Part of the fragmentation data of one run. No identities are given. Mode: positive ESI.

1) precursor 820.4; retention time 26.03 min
strong (>30%): 364.6 430.0 733.3 756.2 760.3 774.2 802.6 806.2
medium (5-30%): 606.0 624.6 710.1 725.2 735.3 771.3 790.8

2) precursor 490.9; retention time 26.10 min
strong (>30%): 266.5 378.6
medium (5-30%): 206.5 244.2 280.3 328.2 350.2 350.8 361.7 386.5 408.3 409.2 410.3 421.1 423.5 444.9 468.6 483.9

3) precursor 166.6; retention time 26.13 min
strong (>30%): 119.9 134.6 148.8 152.6
medium (5-30%): 94.8 96.9 121.0 124.8 133.5 138.9 139.9 151.7 166.9

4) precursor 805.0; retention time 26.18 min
strong (>30%): 412.9 414.0
medium (5-30%): 740.8 758.0 787.3
weak (<5%): 720.3 804.9

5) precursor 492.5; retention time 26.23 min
strong (>30%): 266.7 268.6 352.6 378.6 379.9 396.3 397.5 398.2 410.3 411.4 412.6
medium (5-30%): 299.4 306.9 366.0 380.9 391.9 404.7 469.3

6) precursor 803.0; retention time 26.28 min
strong (>30%): 802.9
medium (5-30%): 386.8 412.9 474.5 505.0 549.0 599.1 609.6 622.2 756.1 760.6 771.3 784.0 786.8
weak (<5%): 339.6 477.0 542.7 690.1

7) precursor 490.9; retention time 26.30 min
strong (>30%): 266.6 378.7 410.2 460.6
medium (5-30%): 149.1 212.6 284.1 368.3 384.6 408.3 416.7 431.0 441.3 449.7 461.5 474.6 481.0 490.7

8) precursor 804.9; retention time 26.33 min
strong (>30%): 413.0 414.0
medium (5-30%): 504.0 786.6 805.2
weak (<5%): 443.1 609.2

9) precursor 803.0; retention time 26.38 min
strong (>30%): 505.6 556.5 644.4 712.7 730.2 749.8 757.4 765.0 784.4
medium (5-30%): 372.6 458.6 508.7 603.1 683.0 689.6 692.3 715.2 794.4

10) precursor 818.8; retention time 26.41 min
strong (>30%): 661.5 664.4 747.7 818.4
medium (5-30%): 332.4 413.9 428.6 472.3 585.2 591.2 690.2 701.4 733.4 738.7 756.2 759.1 761.9 800.6

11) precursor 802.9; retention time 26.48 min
strong (>30%): 387.0 412.7 671.1 675.4 717.3 724.4 755.4 765.2 771.4 792.2 803.0
medium (5-30%): 518.7 613.0 653.6 757.8

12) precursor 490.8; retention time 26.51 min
strong (>30%): 266.5 378.8
medium (5-30%): 234.6 283.9 364.8 377.6 387.6 404.0 406.0 409.0 410.4 423.9 431.3 435.4 452.6 461.2 463.3 476.2

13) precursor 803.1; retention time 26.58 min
strong (>30%): 551.5 746.8 803.2
medium (5-30%): 490.7 493.8 510.2 532.5 676.0 723.5 747.7 756.7 771.0 773.7 796.9

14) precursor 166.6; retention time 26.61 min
strong (>30%): 74.4 119.8 134.7 148.8 152.3
medium (5-30%): 96.6 120.6 133.2 139.0 148.0 156.6 162.8 166.5
weak (<5%): 55.9 104.8 108.8

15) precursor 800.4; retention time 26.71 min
strong (>30%): 355.3 441.0 505.5 594.1 600.8 604.5 605.3 611.1 732.9 750.9 755.8 764.0 777.0
medium (5-30%): 341.0 443.1 717.0 768.9 781.2

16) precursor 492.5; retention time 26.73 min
strong (>30%): 268.7 300.6 378.5 379.9 380.8 410.9 412.1
medium (5-30%): 204.8 267.9 348.5 351.3 366.2 390.4 396.3 413.4 418.7 456.8 475.0

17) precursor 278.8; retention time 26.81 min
strong (>30%): 148.8 166.4 204.4
medium (5-30%): 221.8 238.5 246.1 263.8
weak (<5%): 167.2 242.7

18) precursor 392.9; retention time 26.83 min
strong (>30%): 149.0 149.9 166.7 167.7 278.8 279.7
medium (5-30%): 112.1 162.9 260.5 261.4 278.1
weak (<5%): 280.7

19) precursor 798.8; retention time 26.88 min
strong (>30%): 761.4 799.1
medium (5-30%): 426.5 590.0 621.4 624.4 679.0 687.2 719.1 740.8 747.3 766.6 767.7 781.1 782.7 797.0
weak (<5%): 762.6

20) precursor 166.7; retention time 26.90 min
strong (>30%): 119.8 134.5 148.8 152.3 166.6
medium (5-30%): 133.6 138.8 164.2

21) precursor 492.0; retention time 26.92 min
strong (>30%): 266.7 267.6 350.5 351.8 378.8 379.8 396.2 397.2 410.4 411.4 491.8
medium (5-30%): 236.9 280.1 361.3 364.4 365.2 368.5 434.6

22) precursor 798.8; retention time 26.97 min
strong (>30%): 798.5
medium (5-30%): 228.7 255.3 584.1 650.4 687.3 698.1 707.5 708.7 747.9 751.8 770.0 778.4
weak (<5%): 781.4

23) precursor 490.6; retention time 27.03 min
strong (>30%): 266.7 378.5 409.5
medium (5-30%): 265.9 295.0 297.7 350.4 363.7 364.7 367.6 380.5 393.0 394.7 405.1 410.1 460.4 466.9 476.0

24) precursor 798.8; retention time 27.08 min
strong (>30%): 367.9 600.1 624.2 684.7 701.9 709.2 742.3 767.4 775.5 785.6 799.1
medium (5-30%): 426.4 675.5 686.3 702.7 706.6 779.6 782.0

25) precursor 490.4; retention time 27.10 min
strong (>30%): 266.6 350.3 378.8
medium (5-30%): 244.5 280.6 297.7 334.0 349.6 352.3 378.0 410.0 426.0 453.8 462.5 466.1 472.5 474.2 490.1

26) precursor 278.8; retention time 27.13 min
strong (>30%): 148.9 166.6 204.6
medium (5-30%): 270.3
weak (<5%): 242.8

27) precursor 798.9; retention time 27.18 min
strong (>30%): 430.3 474.8 537.1 557.6 588.7 604.2 617.4 726.0 736.0 755.2 761.8 769.7 786.2 791.6 798.9
medium (5-30%): 597.9 636.4 741.1

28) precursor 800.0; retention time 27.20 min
strong (>30%): 435.1 584.0 664.8 672.0 709.9 733.2 755.3 760.8 777.2 782.3 788.6 800.4
medium (5-30%): 501.7 650.0 738.9 759.0 766.8 780.6

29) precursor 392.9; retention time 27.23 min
strong (>30%): 148.9 149.9 166.6 278.7 279.7
medium (5-30%): 113.3 167.8 260.4 261.4 280.8 392.8
weak (<5%): 164.0 180.6

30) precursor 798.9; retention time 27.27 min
strong (>30%): 340.1 458.5 482.7 564.2 581.7 618.8 637.5 658.3 712.9 731.0 761.0 767.3 781.3
medium (5-30%): 702.3

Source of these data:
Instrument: LCQ Advantage
Study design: Pseudomonas aeruginosa PA14 was grown with or without the bile acid taurolithocholic acid (TLCA) to see how it alters specialized metabolism. Extracts were separated into fractions A-G and analysed by tandem MS, with media-only and media plus TLCA controls.
Treatment: taurolithocholic acid (TLCA)
Run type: medium control
Study: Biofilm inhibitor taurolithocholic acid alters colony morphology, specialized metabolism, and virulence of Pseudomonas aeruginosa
